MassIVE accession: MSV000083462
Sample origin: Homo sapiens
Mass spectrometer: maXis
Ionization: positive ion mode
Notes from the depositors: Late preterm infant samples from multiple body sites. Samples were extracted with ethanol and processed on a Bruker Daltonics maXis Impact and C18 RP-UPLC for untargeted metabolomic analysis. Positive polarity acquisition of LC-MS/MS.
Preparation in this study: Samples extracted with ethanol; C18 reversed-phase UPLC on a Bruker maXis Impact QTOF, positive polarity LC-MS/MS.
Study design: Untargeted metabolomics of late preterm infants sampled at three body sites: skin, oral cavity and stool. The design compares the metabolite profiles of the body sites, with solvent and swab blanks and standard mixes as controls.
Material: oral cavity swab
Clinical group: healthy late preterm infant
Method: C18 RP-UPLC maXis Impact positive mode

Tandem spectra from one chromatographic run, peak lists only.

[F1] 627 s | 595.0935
79.0649 13
87.0447 51
99.0821 28
101.0953 8
108.0868 65
115.0757 60
117.0914 100
135.1024 7
137.1070 32
157.1236 39
166.1292 31
174.0746 12
175.1329 76
176.1372 10
177.1198 12
195.1487 11
232.1156 10
233.1760 35
255.1600 8
291.2159 13
331.2145 14
371.2393 13
387.2358 8
389.2505 40
390.2554 14
429.2821 12
430.2880 7
445.2846 11
447.2905 36
487.3250 9
503.3257 17
505.3344 33
545.3785 9
561.3627 10
563.3777 32
593.5119 11

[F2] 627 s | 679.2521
337.1054 45
338.1084 9
365.1368 100
366.1403 23

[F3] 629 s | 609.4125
115.0766 3
117.0917 4
154.0582 3
155.0795 6
174.0723 10
175.0701 5
175.1333 4
203.0930 13
209.0301 4
232.1140 10
233.1140 4
233.1761 2
247.0489 3
249.0623 7
251.0567 3
261.1358 7
290.1569 3
307.1054 4
313.1981 3
331.2138 3
365.1490 5
380.2462 4
389.2495 6
409.2656 3
423.1889 3
438.2910 3
445.2797 2
447.2926 8
467.3071 3
481.2348 3
505.3353 8
525.3521 3
539.2715 3
563.3740 7
597.3152 4
609.4151 100

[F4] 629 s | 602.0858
87.0450 22
99.0805 23
115.0759 34
117.0916 68
157.1051 21
157.1222 24
174.0730 32
175.1334 54
203.0941 21
232.1141 42
233.1758 25
255.1582 16
313.1974 33
322.2017 17
331.2105 24
351.2260 24
371.2436 16
380.2462 36
389.2515 71
390.2580 18
409.2686 45
409.7712 29
438.2871 58
438.7951 16
445.2778 27
447.2925 100
448.2989 18
467.3126 35
467.8124 19
496.3281 37
503.3195 27
505.3360 65
506.3416 29
525.3507 25
563.3730 27
564.3862 19

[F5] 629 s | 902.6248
87.0436 1
99.0805 4
115.0759 2
117.0909 8
157.1044 5
157.1211 4
175.1338 7
186.1244 5
215.1464 3
233.1755 5
244.1683 2
273.1870 2
291.2189 2
313.1979 2
331.2098 3
389.2523 6
447.2921 8
448.2971 2
503.3220 2
505.3356 8
506.3382 2
563.3757 7
564.3829 2
621.4198 8
622.4210 4
679.4609 8
680.4679 3
737.5048 8
738.5037 3
795.5469 6
796.5425 3
853.5861 4
854.5917 2
900.1456 2
900.6525 2
902.6265 100

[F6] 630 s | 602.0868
99.0801 27
115.0760 41
117.0907 69
157.1054 21
157.1225 24
174.0730 45
175.1336 42
186.1238 27
203.0928 38
233.1741 35
249.0626 19
261.1340 19
313.1991 43
331.2090 22
351.2266 32
371.2416 28
380.2484 57
380.7490 25
387.2351 19
389.2495 91
390.2569 23
409.2666 49
409.7677 42
429.2810 21
438.2876 59
438.7943 25
445.2768 28
447.2929 100
448.2942 24
467.3094 57
467.8117 19
496.3267 31
496.8299 24
505.3346 60
554.3766 20
563.3765 63

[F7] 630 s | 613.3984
117.0915 8
155.0770 10
174.0719 36
175.0706 12
203.0934 19
204.0910 10
207.0158 6
209.0318 16
211.0289 8
232.1134 17
233.1126 6
247.0467 13
249.0631 29
251.0608 12
261.1358 13
305.0900 10
307.1037 16
309.0996 6
347.1354 8
365.1467 14
366.1481 5
367.1425 8
389.2521 9
423.1891 11
425.1820 6
447.2912 15
481.2263 11
483.2308 7
505.3332 15
539.2736 10
563.3750 16
597.3158 10
609.7488 44
610.0837 100
610.4177 66
610.7526 20

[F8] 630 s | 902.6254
99.0805 3
115.0763 3
117.0914 8
157.1039 4
157.1224 5
175.1333 6
186.1242 5
206.1397 2
215.1450 3
233.1740 5
244.1670 3
273.1891 2
291.2174 2
313.1994 2
331.2106 2
371.2431 2
389.2507 6
447.2928 7
448.2996 2
505.3349 7
506.3377 2
563.3768 8
564.3794 2
621.4184 8
622.4233 3
679.4602 8
680.4631 3
737.5026 7
738.5048 3
795.5416 6
796.5487 2
853.5879 5
854.5934 2
900.1508 2
900.6454 2
902.6250 100

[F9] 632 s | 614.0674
99.0802 22
117.0917 18
155.0797 25
174.0730 100
175.0709 31
183.0778 14
191.0224 14
203.0924 61
204.0921 26
207.0175 24
209.0315 44
211.0257 14
232.1135 54
233.1125 17
247.0486 35
249.0629 64
251.0571 21
261.1360 29
290.1573 16
305.0882 23
307.1052 45
365.1444 33
367.1440 18
389.2517 25
423.1910 34
447.2951 37
481.2286 34
483.2280 15
505.3364 33
506.3418 15
539.2723 25
563.3746 50
597.3154 24
610.4155 19
610.7505 26
611.0856 17

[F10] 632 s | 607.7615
115.0770 24
117.0906 85
155.0798 59
157.1063 24
157.1219 24
174.0711 92
175.0688 30
175.1325 43
186.1243 28
203.0922 75
232.1139 100
233.1747 40
249.0614 40
261.1367 52
262.1327 30
307.1042 27
313.1980 40
331.2086 32
365.1421 26
380.2464 57
389.2529 89
409.2694 51
409.7683 33
438.2885 60
438.7950 35
447.2941 94
467.3086 35
496.3323 36
505.3376 63
506.3401 34
525.3504 28
539.2751 34
563.3801 69
564.3757 24
597.3221 27

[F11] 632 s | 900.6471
87.0450 16
99.0803 41
115.0758 37
117.0913 100
157.1055 46
157.1217 64
175.1334 92
186.1244 52
215.1453 34
233.1745 58
244.1662 31
273.1867 20
291.2175 19
302.2070 12
313.1965 18
331.2113 24
371.2420 11
389.2510 62
447.2919 79
448.2948 17
505.3348 65
506.3389 15
561.3568 14
563.3770 77
564.3802 22
621.4177 83
622.4230 26
679.4611 86
680.4649 28
737.5013 68
738.5048 22
795.5438 58
796.5413 23
853.5867 41
854.5918 20
900.6502 22

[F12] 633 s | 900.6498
81.0324 13
87.0440 16
99.0804 46
108.0868 14
115.0759 31
117.0916 100
157.1032 48
157.1230 60
175.1326 99
186.1242 54
206.1413 15
215.1467 23
233.1758 55
244.1672 26
273.1880 16
291.2192 16
313.2002 20
331.2165 20
389.2534 59
447.2952 66
448.2959 21
505.3353 72
506.3362 17
563.3765 80
564.3807 24
621.4194 94
622.4200 31
679.4615 81
680.4629 28
737.5030 83
738.5053 29
795.5441 61
796.5480 27
853.5848 49
854.5880 22
900.6476 20

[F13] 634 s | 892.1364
99.0807 31
108.0855 23
115.0757 35
117.0912 100
137.1074 13
157.1222 60
175.1334 91
186.1246 32
206.1413 13
215.1481 13
233.1742 53
244.1658 13
291.2154 17
313.2001 13
331.2093 16
389.2529 52
447.2935 56
448.2971 12
505.3347 46
506.3383 15
561.3611 14
563.3766 53
564.3811 20
621.4175 42
622.4208 16
679.4583 49
680.4643 19
737.5015 41
738.5101 16
795.5462 36
796.5481 14
806.5615 13
807.0521 14
853.5802 24
888.1033 18
888.6082 30

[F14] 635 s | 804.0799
81.0309 6
99.0805 23
115.0751 15
117.0911 22
157.1225 100
158.1268 12
175.1334 15
177.1185 17
206.1397 18
215.1653 24
233.1741 12
235.1623 8
264.1826 4
273.2077 7
291.2170 5
295.1898 4
371.2401 10
411.2759 5
429.2830 11
447.2922 5
469.3163 4
487.3263 5
801.0602 5
801.5578 5
804.0720 4

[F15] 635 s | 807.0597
81.0319 2
99.0808 6
115.0763 4
117.0919 4
157.1221 24
158.1267 3
175.1333 2
177.1194 5
206.1401 4
215.1644 6
216.1673 1
233.1749 2
235.1596 2
264.1797 1
273.2074 3
295.1905 1
313.1981 1
353.2293 2
371.2408 3
429.2803 3
430.2868 1
447.2911 1
487.3249 1
505.3354 1
737.4957 1
795.5435 1
803.2216 1
804.5770 2
805.5568 1
807.0599 100

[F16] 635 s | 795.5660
99.0805 26
101.0961 5
115.0751 14
117.0916 14
157.1228 100
158.1276 9
175.1331 13
177.1183 10
206.1404 6
215.1655 25
233.1745 11
273.2077 8
295.1869 6
353.2325 4
371.2409 9
429.2825 12
469.3109 6
487.3297 6
585.4022 4

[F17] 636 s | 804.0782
81.0323 6
99.0807 28
115.0750 13
117.0913 17
157.1226 100
158.1264 14
175.1337 12
177.1190 14
206.1403 20
215.1644 26
233.1739 11
235.1617 9
273.2065 8
295.1879 5
353.2279 6
371.2404 10
429.2821 11
487.3216 5
801.0581 6
804.0756 5

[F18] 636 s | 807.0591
81.0307 2
99.0806 5
115.0755 3
117.0908 3
157.1228 18
158.1249 2
175.1335 1
177.1189 4
206.1412 4
215.1643 6
216.1702 1
233.1748 2
235.1615 2
264.1807 1
273.2069 2
295.1850 1
353.2274 1
371.2407 2
411.2715 1
429.2831 2
487.3250 1
545.3676 1
803.5637 1
804.5746 1
805.5332 1
807.0591 100

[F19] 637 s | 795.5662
81.0317 4
99.0802 22
115.0753 11
117.0916 17
157.1232 100
158.1252 13
175.1345 12
177.1199 8
215.1639 22
233.1764 16
273.2061 5
291.2168 4
313.1995 4
331.2504 4
371.2411 9
429.2798 9
487.3228 6
545.3696 4

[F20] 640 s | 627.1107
115.0738 46
117.0913 87
155.0787 58
157.1030 29
157.1235 28
174.0719 67
175.1330 67
186.1254 33
203.0932 68
204.0918 27
232.1135 65
233.1124 26
233.1756 45
261.1357 48
313.1979 39
317.1724 42
331.2098 26
351.2235 30
365.1446 28
380.2455 38
389.2530 64
409.2654 66
409.7725 33
438.2832 33
438.7867 32
447.2928 100
467.3122 36
496.3303 51
496.8337 25
503.3159 27
505.3318 99
525.3525 32
554.3694 27
563.3771 53
621.4197 91
624.0364 68

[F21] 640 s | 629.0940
115.0754 3
117.0912 7
155.0791 3
174.0728 8
175.1345 5
203.0944 6
204.0905 4
209.0312 4
232.1136 9
233.1116 4
233.1731 3
249.0631 4
261.1335 3
262.1354 3
290.1562 3
313.2005 3
317.1732 4
331.2122 3
365.1500 3
371.2404 3
380.2473 3
389.2516 6
409.2662 6
438.2858 5
447.2913 11
467.3116 4
481.2328 3
496.3311 3
505.3369 6
525.3517 3
563.3762 7
564.3754 3
597.3090 3
621.4186 9
622.4226 3
629.0958 100

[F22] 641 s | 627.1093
99.0802 32
115.0752 37
117.0908 79
155.0792 54
157.1215 37
174.0714 76
175.1329 78
186.1250 36
203.0931 86
204.0898 30
232.1129 85
233.1105 34
249.0636 49
261.1337 58
313.1986 43
331.2098 49
351.2276 45
371.2383 33
380.2469 40
389.2509 100
409.2683 62
409.7725 30
438.2903 75
447.2935 91
448.2990 41
467.3098 54
467.8142 40
496.3315 39
505.3350 74
506.3387 30
539.2697 36
563.3777 80
564.3786 32
621.4206 98
622.4230 30
624.0363 58

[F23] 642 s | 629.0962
117.0913 6
155.0782 4
174.0727 10
175.0715 4
175.1337 3
203.0928 6
204.0916 4
209.0325 3
232.1142 6
233.1140 3
233.1748 4
249.0612 4
261.1348 4
290.1552 3
307.1044 3
313.1994 5
331.2093 3
351.2270 3
365.1466 4
371.2419 3
380.2478 5
389.2516 8
409.2665 4
409.7711 2
438.2890 4
438.7876 2
447.2918 10
467.3116 4
496.3281 5
505.3348 8
525.3511 3
563.3761 8
564.3837 3
621.4175 8
622.4189 3
629.0958 100

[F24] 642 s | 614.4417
81.0332 25
87.0445 57
99.0817 35
101.0973 10
108.0861 100
115.0756 37
117.0911 100
133.0846 10
137.1059 61
157.1222 53
158.1271 9
159.1383 13
166.1295 38
174.0723 11
175.1337 68
176.1364 11
177.1165 11
186.1256 23
195.1487 20
203.0912 9
233.1751 42
255.1572 10
291.2163 16
313.1977 17
331.2104 27
371.2378 12
389.2518 44
429.2827 11
445.2803 11
447.2919 58
448.2945 10
505.3322 40
545.3708 9
561.3661 10
563.3755 32
564.3770 12

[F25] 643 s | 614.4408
79.0669 9
81.0313 19
87.0445 62
99.0806 32
108.0864 58
115.0757 38
117.0915 100
137.1075 41
157.1221 43
166.1295 28
175.1335 61
176.1364 7
186.1251 13
195.1486 17
233.1765 39
234.1793 10
255.1549 9
291.2175 10
311.1862 8
313.1994 16
331.2091 16
371.2402 13
387.2321 10
389.2506 33
390.2547 9
429.2858 13
445.2725 9
447.2932 48
448.2946 10
487.3235 7
503.3162 14
505.3348 38
506.3434 10
561.3582 7
563.3772 28
564.3821 7

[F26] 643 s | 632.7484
99.0819 4
155.0791 5
174.0725 22
175.0712 10
175.1329 5
203.0933 16
204.0913 7
209.0316 12
211.0268 5
232.1137 18
233.1111 6
247.0472 13
249.0615 12
251.0590 7
261.1349 9
290.1563 4
305.0898 6
307.1031 12
365.1458 11
367.1457 4
389.2521 6
423.1876 10
425.1888 4
447.2925 11
481.2319 9
505.3364 8
539.2731 9
563.3772 11
597.3146 5
621.4165 12
628.7625 6
629.0967 53
629.4304 100
629.7646 63
630.1006 21

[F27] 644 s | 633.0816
99.0805 13
155.0780 11
174.0721 50
175.0705 19
203.0939 38
204.0905 16
207.0168 14
209.0325 29
211.0281 12
232.1134 41
233.1125 11
247.0486 26
249.0630 44
251.0591 18
261.1347 22
305.0912 20
307.1024 22
309.0989 14
365.1449 27
367.1443 12
389.2523 16
423.1890 21
447.2925 20
481.2299 21
505.3333 26
539.2704 19
563.3760 28
564.3838 11
597.3142 19
621.4196 33
622.4225 14
629.0945 15
629.4302 80
629.7646 100
630.0965 44
630.4311 13

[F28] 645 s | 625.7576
99.0817 12
117.0918 28
155.0794 17
157.1039 14
174.0729 27
175.0702 11
175.1319 19
186.1241 16
203.0925 24
232.1145 22
261.1368 13
313.1992 16
331.2085 21
351.2264 12
380.2469 25
380.7506 14
389.2528 44
390.2547 13
409.2668 29
409.7692 13
438.2896 26
438.7885 12
447.2941 44
467.3125 18
467.8117 12
496.3318 18
496.8340 12
505.3344 32
540.0058 12
563.3770 31
564.3770 15
621.4206 34
622.0301 100
622.4232 15
623.0317 100
624.0320 18

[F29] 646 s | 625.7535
99.0813 11
117.0913 33
155.0790 11
174.0729 35
175.1335 21
203.0924 33
232.1138 28
233.1110 10
233.1762 12
261.1343 18
313.2003 14
331.2092 16
371.2430 14
380.2474 21
380.7509 12
389.2495 43
390.2537 11
409.2668 36
409.7709 13
438.2884 28
438.7891 15
447.2918 46
467.3091 27
467.8122 12
496.3322 18
505.3352 42
506.3397 11
525.3536 18
540.0072 18
563.3752 34
564.3801 12
621.4167 38
622.0289 86
622.4226 11
623.0306 100
624.0355 14

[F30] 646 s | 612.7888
79.0642 11
81.0321 9
87.0446 41
99.0810 44
101.0967 8
108.0862 100
115.0760 54
117.0917 90
137.1080 54
157.1222 68
159.1385 9
166.1271 22
175.1326 84
186.1229 20
195.1506 19
215.1629 8
233.1756 51
255.1607 12
291.2143 14
313.2050 8
331.2114 17
371.2406 12
372.2444 7
389.2502 29
390.2509 9
429.2794 8
447.2940 37
487.3256 10
505.3340 46
506.3361 9
545.3611 7
561.3653 8
563.3760 28
564.3793 18
609.3381 11
610.3459 10

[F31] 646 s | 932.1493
99.0796 3
115.0761 3
117.0909 9
157.1038 5
157.1227 5
175.1333 8
186.1250 7
206.1395 2
215.1475 4
233.1762 3
244.1661 4
273.1858 2
331.2146 2
389.2519 5
447.2934 6
448.2957 2
505.3350 7
506.3375 2
563.3776 7
564.3836 3
621.4176 8
622.4211 3
679.4586 10
680.4680 3
737.5031 10
738.5067 3
795.5442 5
796.5479 3
853.5859 6
854.5905 2
911.6249 4
929.1578 2
929.6719 3
930.1730 2
930.6346 3
932.1483 100

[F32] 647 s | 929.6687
87.0455 21
99.0809 38
108.0867 17
115.0759 41
117.0911 98
157.1057 48
157.1217 50
175.1331 100
176.1364 16
186.1250 48
206.1407 27
215.1481 36
233.1749 68
244.1641 28
273.1867 27
313.1979 17
331.2098 19
371.2407 18
389.2513 64
447.2921 62
505.3335 81
563.3768 69
577.5293 17
621.4194 85
622.4213 27
679.4595 87
680.4666 33
737.5037 61
738.5032 28
795.5411 67
796.5507 26
853.5875 39
854.5898 21
911.6213 37
912.6306 20
929.6671 25

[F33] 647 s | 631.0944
174.0726 8
203.0935 6
209.0329 4
232.1134 6
247.0465 4
249.0619 6
307.1028 4
365.1456 5
389.2530 4
447.2914 5
505.3353 6
563.3768 5
621.4190 5
628.7614 98
629.0958 100
629.4290 57

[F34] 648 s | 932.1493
87.0443 3
99.0801 5
115.0759 3
117.0912 10
157.1040 5
157.1231 6
175.1338 6
186.1240 8
206.1412 2
215.1470 3
233.1733 4
244.1679 3
273.1852 3
313.1978 2
331.2097 2
389.2510 7
447.2916 8
505.3348 8
506.3352 3
563.3751 8
564.3821 2
621.4195 9
622.4225 3
679.4608 10
680.4647 4
737.4984 8
738.5099 4
795.5435 8
796.5504 3
853.5853 6
854.5878 3
911.6263 3
929.1686 3
929.6690 3
930.1680 2
932.1499 100

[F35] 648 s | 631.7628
174.0730 8
203.0931 8
209.0312 5
232.1147 6
249.0617 6
307.1039 6
365.1465 6
423.1900 4
447.2963 4
505.3345 4
563.3775 5
621.4199 5
628.7615 100
629.0968 95
629.4305 57
629.7640 25
630.0967 11

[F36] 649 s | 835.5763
81.0321 2
99.0807 9
115.0753 4
117.0919 4
157.1226 28
158.1253 3
175.1336 2
177.1188 5
206.1406 7
215.1644 6
216.1655 1
233.1747 3
235.1619 3
264.1823 2
273.2065 2
295.1857 2
313.1971 1
331.2451 1
353.2306 3
371.2419 3
372.2511 1
411.2726 1
429.2859 4
469.3169 1
487.3291 2
527.3519 1
545.3596 1
833.1019 2
833.5939 2
835.5793 100

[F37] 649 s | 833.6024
81.0331 5
99.0806 20
115.0746 13
117.0917 17
157.1226 100
158.1239 5
159.1380 5
175.1346 11
177.1194 10
206.1392 13
215.1660 25
216.1663 5
233.1747 16
235.1615 9
273.2071 6
331.2507 6
371.2457 6
429.2811 6
487.3165 5
833.5980 5

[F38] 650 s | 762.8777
87.0452 21
99.0815 32
108.0853 29
115.0744 29
117.0901 100
157.1222 27
175.1335 64
186.1260 45
232.1126 31
233.1759 44
313.1996 20
371.2420 21
380.2451 26
380.7478 28
389.2505 43
409.2699 53
438.2875 55
438.7887 22
447.2935 69
448.2985 20
467.3089 63
467.8127 35
496.3314 54
496.8373 27
505.3367 43
525.3512 40
525.8570 24
554.3751 37
554.8721 24
563.3744 56
583.3956 24
583.9018 20
621.4142 42
679.4646 54
737.5021 56
738.5047 21

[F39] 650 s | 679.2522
337.1053 55
338.1063 12
365.1362 100
366.1404 26
367.1425 4
677.4561 5

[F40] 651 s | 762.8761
87.0435 31
99.0817 52
108.0861 38
115.0768 34
117.0911 69
137.1065 24
157.1232 46
175.1334 69
186.1262 48
215.1495 28
232.1134 35
233.1748 53
351.2241 26
380.2438 58
389.2489 44
409.2702 94
409.7680 37
438.2887 92
438.7903 40
447.2946 100
467.3093 67
467.8138 67
496.3325 65
496.8346 35
505.3324 77
525.3516 60
525.8552 33
554.3748 62
554.8740 34
563.3743 64
583.3947 28
621.4130 73
622.4183 25
679.4592 69
680.4703 31
737.5066 71
